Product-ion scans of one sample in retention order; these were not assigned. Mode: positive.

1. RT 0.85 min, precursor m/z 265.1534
1. 83.0501/7%
2. 123.0956/8%
3. 149.1038/5%
4. 162.0527/5%
5. 163.0888/5%
6. 165.1017/100%
7. 199.9990/11%
8. 202.0155/6%
9. 218.0130/13%
10. 220.0302/5%
11. 236.0277/8%
12. 246.0052/6%
13. 254.0351/15%
14. 265.1530/58%

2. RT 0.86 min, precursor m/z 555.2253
1. 252.0247/5%
2. 277.0916/4%
3. 463.1836/10%
4. 555.2267/100%

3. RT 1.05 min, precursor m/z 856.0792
1. 233.0773/8%
2. 235.0578/100%
3. 236.0631/16%
4. 239.1274/4%
5. 644.0085/33%
6. 645.0083/7%

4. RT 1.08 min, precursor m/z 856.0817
1. 233.0778/14%
2. 235.0578/100%
3. 236.0623/15%
4. 237.0663/3%
5. 533.9295/3%
6. 644.0089/36%
7. 645.0215/5%

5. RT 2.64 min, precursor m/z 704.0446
1. 463.1774/8%
2. 602.0259/17%
3. 644.0087/100%
4. 645.0053/5%
5. 701.2797/31%
6. 702.2834/18%

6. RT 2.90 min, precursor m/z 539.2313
1. 154.0620/2%
2. 261.0973/3%
3. 301.1286/3%
4. 303.0868/3%
5. 361.1425/6%
6. 421.1679/16%
7. 422.1697/2%
8. 521.2205/2%
9. 539.2305/100%

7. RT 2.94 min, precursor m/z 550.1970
1. 123.0452/4%
2. 139.0407/3%
3. 151.0389/20%
4. 152.0428/2%
5. 165.0576/6%
6. 177.0582/2%
7. 240.0733/3%
8. 285.0728/4%
9. 286.0793/2%
10. 292.0780/3%
11. 303.0870/100%
12. 304.0890/26%
13. 321.1012/3%
14. 350.1197/3%

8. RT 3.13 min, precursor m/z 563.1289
1. 185.0108/12%
2. 201.0075/29%
3. 219.0181/19%
4. 295.0492/15%
5. 313.0590/20%
6. 333.0502/13%
7. 385.0800/22%
8. 403.0919/37%
9. 427.0937/14%
10. 445.1045/15%
11. 501.1614/18%
12. 517.1220/100%
13. 518.1254/18%
14. 535.1298/15%

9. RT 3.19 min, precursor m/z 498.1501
1. 140.0699/24%
2. 143.0721/11%
3. 153.0561/17%
4. 169.0456/10%
5. 185.0817/100%
6. 192.0387/11%
7. 206.0545/15%
8. 209.0797/12%
9. 223.0581/11%
10. 275.0766/14%
11. 301.0786/24%
12. 317.0861/27%
13. 369.1076/10%
14. 471.1095/12%

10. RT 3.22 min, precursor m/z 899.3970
1. 101.0596/7%
2. 119.0709/6%
3. 143.0703/100%
4. 144.0742/10%
5. 161.0810/18%
6. 167.0701/6%
7. 179.0925/7%
8. 185.0811/23%
9. 203.0908/15%
10. 221.1013/5%
11. 243.1234/5%
12. 261.1342/9%
13. 279.1439/14%
14. 323.0560/11%

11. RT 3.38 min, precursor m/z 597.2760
1. 265.1369/3%
2. 283.1137/3%
3. 381.1174/5%
4. 419.1820/4%
5. 433.1470/13%
6. 479.2068/7%
7. 595.2004/17%
8. 597.2753/100%

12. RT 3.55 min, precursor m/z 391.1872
1. 105.0681/6%
2. 145.0756/6%
3. 151.0405/13%
4. 161.0587/7%
5. 173.0696/10%
6. 179.0756/10%
7. 231.1059/6%
8. 255.1130/6%
9. 273.1250/55%
10. 274.1292/10%
11. 291.1350/23%
12. 297.9823/5%
13. 389.1865/8%
14. 391.1866/100%

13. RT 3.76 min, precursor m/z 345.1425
1. 136.0630/5%
2. 164.0703/8%
3. 181.0513/12%
4. 203.0529/4%
5. 204.0638/72%
6. 205.0700/7%
7. 206.0400/7%
8. 207.0499/23%
9. 220.0284/6%
10. 238.0430/6%
11. 242.1073/4%
12. 256.0488/4%
13. 327.1383/5%
14. 345.1421/100%

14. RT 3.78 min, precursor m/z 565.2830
1. 140.0672/3%
2. 181.0235/2%
3. 181.0520/2%
4. 249.1122/2%
5. 268.0811/1%
6. 291.1222/2%
7. 323.1486/1%
8. 337.1272/2%
9. 365.0799/2%
10. 563.1741/21%
11. 563.3231/7%
12. 565.2836/100%

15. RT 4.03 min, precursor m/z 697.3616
1. 140.0682/33%
2. 141.0704/2%
3. 182.0856/1%
4. 381.1252/1%
5. 413.1590/1%
6. 577.2286/1%
7. 695.2632/1%
8. 697.3618/100%

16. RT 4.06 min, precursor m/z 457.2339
1. 111.0472/7%
2. 124.0761/7%
3. 140.0672/10%
4. 155.0756/12%
5. 208.0976/7%
6. 238.0498/8%
7. 303.1433/7%
8. 349.1856/8%
9. 420.1824/7%
10. 432.7118/11%
11. 454.2276/34%
12. 454.7224/27%
13. 455.2278/15%
14. 457.2348/100%

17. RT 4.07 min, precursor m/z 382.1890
1. 99.0441/6%
2. 163.0307/4%
3. 179.0778/4%
4. 189.0446/5%
5. 226.0448/7%
6. 260.1246/4%
7. 277.0939/4%
8. 331.1725/6%
9. 347.1659/6%
10. 349.1858/6%
11. 365.2001/6%
12. 379.1759/4%
13. 379.6768/5%
14. 382.1883/100%

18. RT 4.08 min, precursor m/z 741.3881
1. 303.0872/2%
2. 603.2044/1%
3. 741.3871/100%

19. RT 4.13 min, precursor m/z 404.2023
1. 81.0330/2%
2. 89.0600/3%
3. 107.0499/2%
4. 167.0718/4%
5. 205.0921/2%
6. 272.1463/3%
7. 277.0974/3%
8. 347.1658/5%
9. 349.1863/3%
10. 391.1922/3%
11. 393.2079/3%
12. 401.1964/2%
13. 401.6956/4%
14. 404.2021/100%

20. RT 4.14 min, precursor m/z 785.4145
1. 395.2043/1%
2. 445.1844/1%
3. 459.1604/1%
4. 599.2669/1%
5. 603.2022/1%
6. 785.4150/100%

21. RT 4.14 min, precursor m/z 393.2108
1. 87.0440/81%
2. 89.0615/45%
3. 99.0439/88%
4. 107.0482/41%
5. 204.0639/44%
6. 259.1137/43%
7. 271.1187/100%
8. 272.1310/60%
9. 303.1425/68%
10. 331.1741/47%
11. 347.1682/71%
12. 349.1838/46%
13. 375.2010/75%
14. 391.1782/66%

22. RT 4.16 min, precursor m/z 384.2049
1. 89.0585/8%
2. 107.0490/6%
3. 125.0604/5%
4. 133.0830/6%
5. 144.0749/4%
6. 180.1035/5%
7. 227.1094/3%
8. 251.0803/4%
9. 258.1375/5%
10. 260.1484/4%
11. 343.1585/4%
12. 381.1924/5%
13. 382.1949/5%
14. 384.2045/100%

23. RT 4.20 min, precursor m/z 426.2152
1. 99.0438/3%
2. 107.0480/2%
3. 140.0719/2%
4. 182.0842/2%
5. 220.0264/3%
6. 232.0705/8%
7. 233.0702/2%
8. 238.0408/4%
9. 256.0472/2%
10. 347.1666/3%
11. 423.2015/8%
12. 423.7053/2%
13. 424.2397/2%
14. 426.2153/100%

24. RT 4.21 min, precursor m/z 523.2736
1. 87.0455/3%
2. 89.0601/7%
3. 133.0859/6%
4. 155.0697/2%
5. 220.1196/3%
6. 261.1321/2%
7. 305.1599/2%
8. 393.2128/2%
9. 437.2348/2%
10. 498.2494/2%
11. 520.2628/13%
12. 520.7621/7%
13. 521.2628/3%
14. 523.2712/100%

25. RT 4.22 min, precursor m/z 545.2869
1. 89.0604/2%
2. 133.0857/4%
3. 181.0504/2%
4. 217.1045/1%
5. 261.1303/1%
6. 305.1568/1%
7. 349.1843/2%
8. 361.1726/2%
9. 393.2069/1%
10. 520.2636/1%
11. 542.2772/16%
12. 542.7783/9%
13. 543.2774/5%
14. 545.2849/100%

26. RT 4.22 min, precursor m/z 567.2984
1. 89.0587/1%
2. 133.0859/2%
3. 217.1086/1%
4. 305.1548/2%
5. 349.1949/1%
6. 393.2096/2%
7. 394.2151/1%
8. 481.2628/1%
9. 542.2764/2%
10. 564.2891/9%
11. 564.7914/6%
12. 565.2912/5%
13. 565.7949/1%
14. 567.2990/100%

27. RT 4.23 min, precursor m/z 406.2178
1. 89.0604/5%
2. 119.0890/3%
3. 124.0757/3%
4. 157.0667/3%
5. 181.0494/6%
6. 205.1315/3%
7. 207.0546/3%
8. 225.1473/8%
9. 236.1040/4%
10. 241.0861/3%
11. 261.1044/6%
12. 360.1900/3%
13. 404.2079/5%
14. 406.2158/100%

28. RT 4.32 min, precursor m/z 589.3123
1. 89.0606/2%
2. 133.0854/2%
3. 217.1053/1%
4. 261.1313/1%
5. 349.1862/1%
6. 393.2119/1%
7. 437.2362/2%
8. 481.2625/1%
9. 564.2853/1%
10. 586.3027/12%
11. 586.8041/7%
12. 587.3052/3%
13. 587.8105/1%
14. 589.3110/100%

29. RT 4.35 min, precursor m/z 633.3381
1. 133.0872/2%
2. 305.1577/1%
3. 329.1497/6%
4. 343.1662/35%
5. 344.1698/7%
6. 349.1823/2%
7. 437.2337/2%
8. 466.2315/2%
9. 510.2247/2%
10. 511.2332/2%
11. 630.3301/10%
12. 630.8293/6%
13. 631.3320/4%
14. 633.3376/100%

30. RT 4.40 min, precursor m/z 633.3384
1. 89.0600/2%
2. 133.0857/2%
3. 305.1576/1%
4. 343.1662/7%
5. 344.1733/15%
6. 345.1776/2%
7. 393.2123/1%
8. 437.2370/1%
9. 469.2567/2%
10. 512.2378/2%
11. 630.3294/11%
12. 630.8303/7%
13. 631.3306/3%
14. 633.3376/100%

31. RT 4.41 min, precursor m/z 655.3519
1. 89.0601/3%
2. 111.0438/1%
3. 133.0858/2%
4. 177.1122/1%
5. 261.1318/1%
6. 305.1593/1%
7. 349.1816/1%
8. 437.2357/1%
9. 481.2608/1%
10. 652.3420/11%
11. 652.8451/6%
12. 653.3463/4%
13. 653.8466/1%
14. 655.3508/100%

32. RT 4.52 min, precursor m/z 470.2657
1. 126.0912/4%
2. 156.0761/3%
3. 166.0860/9%
4. 180.1035/4%
5. 194.0800/3%
6. 285.1602/5%
7. 303.1731/2%
8. 344.1734/9%
9. 345.1815/100%
10. 346.1847/23%
11. 347.1866/3%
12. 467.2683/2%
13. 468.3055/4%
14. 470.2647/51%

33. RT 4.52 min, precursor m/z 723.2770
1. 180.1015/2%
2. 303.0870/12%
3. 314.1023/9%
4. 315.1116/3%
5. 316.1167/3%
6. 365.1463/3%
7. 439.1854/8%
8. 466.1541/4%
9. 467.1583/7%
10. 468.1623/4%
11. 472.2105/2%
12. 591.2349/16%
13. 592.2369/6%
14. 721.3898/100%

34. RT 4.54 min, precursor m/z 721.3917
1. 133.0866/7%
2. 181.0510/2%
3. 303.0855/3%
4. 314.1029/3%
5. 467.1577/3%
6. 472.2073/8%
7. 473.2129/3%
8. 591.2386/4%
9. 592.2435/2%
10. 718.3801/12%
11. 718.8817/5%
12. 719.3895/4%
13. 719.8832/2%
14. 721.3893/100%

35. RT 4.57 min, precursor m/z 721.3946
1. 133.0851/22%
2. 177.1107/14%
3. 314.1024/25%
4. 315.1053/11%
5. 316.1200/16%
6. 439.1876/37%
7. 466.1459/14%
8. 467.1575/30%
9. 468.1626/11%
10. 472.2085/14%
11. 591.2342/80%
12. 592.2386/30%
13. 718.3796/11%
14. 721.3879/100%

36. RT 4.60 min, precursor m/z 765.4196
1. 89.0602/4%
2. 99.0392/2%
3. 133.0855/10%
4. 137.0669/2%
5. 177.1128/2%
6. 303.1342/2%
7. 416.1720/2%
8. 481.2578/2%
9. 565.2110/2%
10. 569.3185/2%
11. 762.4056/7%
12. 762.9076/8%
13. 763.4094/5%
14. 765.4164/100%

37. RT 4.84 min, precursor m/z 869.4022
1. 305.0714/22%
2. 558.2801/7%
3. 593.3333/7%
4. 619.2352/6%
5. 682.3547/15%
6. 683.3605/9%
7. 684.3716/13%
8. 744.3115/6%
9. 746.3239/19%
10. 747.3261/11%
11. 748.3361/14%
12. 749.3433/6%
13. 867.3836/33%
14. 869.4003/100%

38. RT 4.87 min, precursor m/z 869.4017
1. 275.1772/23%
2. 305.0714/100%
3. 344.1723/34%
4. 468.2505/91%
5. 469.2560/31%
6. 485.2544/27%
7. 557.2769/26%
8. 558.2828/50%
9. 559.2904/33%
10. 593.3341/57%
11. 682.3593/56%
12. 684.3754/69%
13. 685.3785/27%
14. 869.4013/31%

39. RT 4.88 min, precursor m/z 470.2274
1. 159.1139/3%
2. 180.1003/3%
3. 269.1298/4%
4. 281.1257/3%
5. 287.1380/6%
6. 317.1477/4%
7. 327.1336/3%
8. 330.1304/3%
9. 345.1448/100%
10. 346.1468/25%
11. 347.1569/10%
12. 412.2234/4%
13. 467.2564/5%
14. 468.2191/7%

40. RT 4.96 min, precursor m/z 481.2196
1. 191.1139/7%
2. 301.1524/8%
3. 323.2361/7%
4. 331.1639/9%
5. 337.1650/11%
6. 358.1544/18%
7. 359.1584/30%
8. 382.3486/49%
9. 383.3479/7%
10. 400.3549/13%
11. 435.2617/9%
12. 479.2040/25%
13. 479.2589/25%
14. 481.2192/100%

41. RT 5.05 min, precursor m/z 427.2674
1. 105.0707/6%
2. 124.0751/6%
3. 145.0995/7%
4. 166.0885/6%
5. 180.1015/5%
6. 285.1648/7%
7. 300.1817/18%
8. 301.1873/8%
9. 346.1848/5%
10. 395.1111/5%
11. 424.2684/5%
12. 425.2053/9%
13. 425.2584/23%
14. 427.2654/100%

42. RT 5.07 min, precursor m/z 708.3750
1. 398.1911/8%
2. 399.1878/6%
3. 458.2092/91%
4. 459.2135/52%
5. 460.2154/12%
6. 511.2719/13%
7. 524.2777/10%
8. 525.2855/8%
9. 582.2845/7%
10. 583.2936/8%
11. 584.2972/23%
12. 585.3082/12%
13. 706.3585/50%
14. 708.3749/100%

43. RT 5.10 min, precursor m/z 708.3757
1. 398.1840/7%
2. 458.2081/100%
3. 459.2123/46%
4. 460.2186/17%
5. 511.2702/11%
6. 524.2769/6%
7. 525.2825/6%
8. 582.2861/10%
9. 583.2863/6%
10. 584.3002/17%
11. 585.3046/15%
12. 586.3066/12%
13. 706.3607/71%
14. 708.3766/66%

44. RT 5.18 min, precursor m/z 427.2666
1. 83.0858/3%
2. 107.0856/4%
3. 123.0812/4%
4. 126.0910/4%
5. 133.1030/3%
6. 169.0857/3%
7. 180.1013/4%
8. 245.1357/4%
9. 258.1152/3%
10. 308.2115/4%
11. 424.3217/3%
12. 425.2528/7%
13. 425.2893/5%
14. 427.2677/100%

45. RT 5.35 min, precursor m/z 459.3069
1. 107.0859/5%
2. 124.0735/4%
3. 213.1246/6%
4. 243.1479/4%
5. 259.1669/4%
6. 261.1085/4%
7. 273.0938/4%
8. 295.1445/6%
9. 303.1596/4%
10. 427.3698/5%
11. 456.3042/7%
12. 457.2277/4%
13. 457.3048/5%
14. 459.3074/100%

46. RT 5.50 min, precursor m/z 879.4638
1. 464.2220/8%
2. 557.2808/6%
3. 558.2785/7%
4. 591.3136/8%
5. 629.2977/34%
6. 630.3002/16%
7. 682.3540/15%
8. 683.3610/8%
9. 754.3702/6%
10. 755.3861/18%
11. 756.3930/19%
12. 757.3931/7%
13. 877.4481/45%
14. 879.4622/100%

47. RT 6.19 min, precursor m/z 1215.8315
1. 435.2523/12%
2. 436.2494/3%
3. 437.2677/4%
4. 805.5287/3%
5. 819.5007/7%
6. 820.5103/10%
7. 821.5240/86%
8. 822.5279/44%
9. 823.5381/100%
10. 824.5425/53%
11. 825.5413/19%
12. 826.5342/5%
13. 827.5458/5%
14. 828.5498/3%

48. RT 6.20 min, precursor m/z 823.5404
1. 355.2651/11%
2. 373.2733/18%
3. 413.2695/11%
4. 429.2384/14%
5. 431.2475/18%
6. 435.2476/98%
7. 436.2509/24%
8. 447.2428/17%
9. 465.2536/21%
10. 624.8745/11%
11. 805.5247/15%
12. 820.5033/16%
13. 821.5221/100%
14. 823.5322/55%

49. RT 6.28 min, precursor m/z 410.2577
1. 93.0700/40%
2. 119.0855/67%
3. 133.0970/32%
4. 145.1038/33%
5. 147.1183/33%
6. 149.1308/40%
7. 183.1133/37%
8. 199.1493/34%
9. 225.1659/36%
10. 309.2546/81%
11. 310.2692/47%
12. 355.2591/67%
13. 373.2778/32%
14. 395.2957/100%

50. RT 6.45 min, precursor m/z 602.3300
1. 140.0691/9%
2. 152.0708/12%
3. 170.0805/10%
4. 188.0920/36%
5. 189.0952/5%
6. 206.1006/5%
7. 220.0375/10%
8. 299.2585/100%
9. 300.2605/21%
10. 500.2750/16%
11. 501.2820/7%
12. 518.2866/26%
13. 519.2867/5%
14. 566.3062/5%

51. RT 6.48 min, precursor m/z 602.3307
1. 122.0586/9%
2. 140.0701/12%
3. 152.0714/7%
4. 170.0807/10%
5. 188.0920/47%
6. 206.1018/6%
7. 220.0382/6%
8. 299.2587/100%
9. 300.2611/23%
10. 500.2798/12%
11. 501.2761/5%
12. 518.2864/30%
13. 519.2920/8%
14. 566.3097/6%

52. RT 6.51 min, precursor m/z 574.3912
1. 140.0693/6%
2. 158.0809/6%
3. 220.0384/6%
4. 227.1275/13%
5. 275.1992/5%
6. 299.2582/10%
7. 357.2799/5%
8. 415.2809/6%
9. 431.2436/4%
10. 437.2627/7%
11. 449.2542/5%
12. 571.3315/5%
13. 572.3572/5%
14. 574.3878/100%

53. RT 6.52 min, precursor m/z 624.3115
1. 393.9709/2%
2. 475.9952/2%
3. 477.9922/4%
4. 540.0062/11%
5. 558.0161/4%
6. 622.0286/100%

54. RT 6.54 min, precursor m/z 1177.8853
1. 339.2690/6%
2. 357.2796/100%
3. 358.2829/27%
4. 359.2861/3%
5. 375.2898/18%
6. 376.2933/5%
7. 393.3002/2%
8. 767.5816/3%
9. 785.5925/14%
10. 786.5961/8%
11. 787.5998/2%

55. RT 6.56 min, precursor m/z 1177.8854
1. 339.2695/6%
2. 357.2798/100%
3. 358.2830/27%
4. 359.2861/3%
5. 375.2898/17%
6. 376.2935/5%
7. 767.5820/3%
8. 785.5921/13%
9. 786.5959/7%

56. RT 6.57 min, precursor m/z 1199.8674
1. 413.2666/5%
2. 415.2824/100%
3. 416.2859/26%
4. 417.2885/4%
5. 433.2928/12%
6. 434.2962/3%
7. 807.5735/17%
8. 808.5770/10%
9. 809.5795/3%

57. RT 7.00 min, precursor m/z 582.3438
1. 162.0545/100%
2. 163.0581/13%
3. 175.1480/8%
4. 190.0502/44%
5. 208.0603/86%
6. 209.0658/9%
7. 210.0635/6%
8. 221.1544/5%
9. 275.1947/6%
10. 311.1916/5%
11. 329.2011/10%
12. 347.2117/11%
13. 357.2791/19%
14. 579.3693/9%

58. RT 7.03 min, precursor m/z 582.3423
1. 147.1161/3%
2. 161.1329/2%
3. 162.0270/3%
4. 162.0549/100%
5. 163.0587/8%
6. 190.0501/41%
7. 191.0530/9%
8. 208.0601/63%
9. 209.0629/7%
10. 209.1579/3%
11. 357.2787/18%
12. 358.2810/3%
13. 579.3521/3%
14. 580.4379/3%

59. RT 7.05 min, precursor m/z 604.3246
1. 166.0959/4%
2. 230.0430/100%
3. 231.0441/19%
4. 397.2701/6%
5. 601.3717/6%
6. 604.3271/75%

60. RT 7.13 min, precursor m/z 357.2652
1. 107.0854/7%
2. 109.1018/5%
3. 119.0845/5%
4. 121.0996/7%
5. 131.0859/8%
6. 135.0834/6%
7. 135.1163/5%
8. 147.1181/14%
9. 161.1315/11%
10. 189.1678/5%
11. 220.9382/5%
12. 357.2603/100%

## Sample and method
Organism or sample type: Homo sapiens
MS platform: maXis
Preparation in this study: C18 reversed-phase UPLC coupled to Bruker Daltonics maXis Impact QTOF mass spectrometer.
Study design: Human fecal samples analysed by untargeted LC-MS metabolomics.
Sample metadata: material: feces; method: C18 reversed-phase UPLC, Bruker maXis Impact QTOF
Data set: ONR - Human- QTOF
Tags: human, fecal
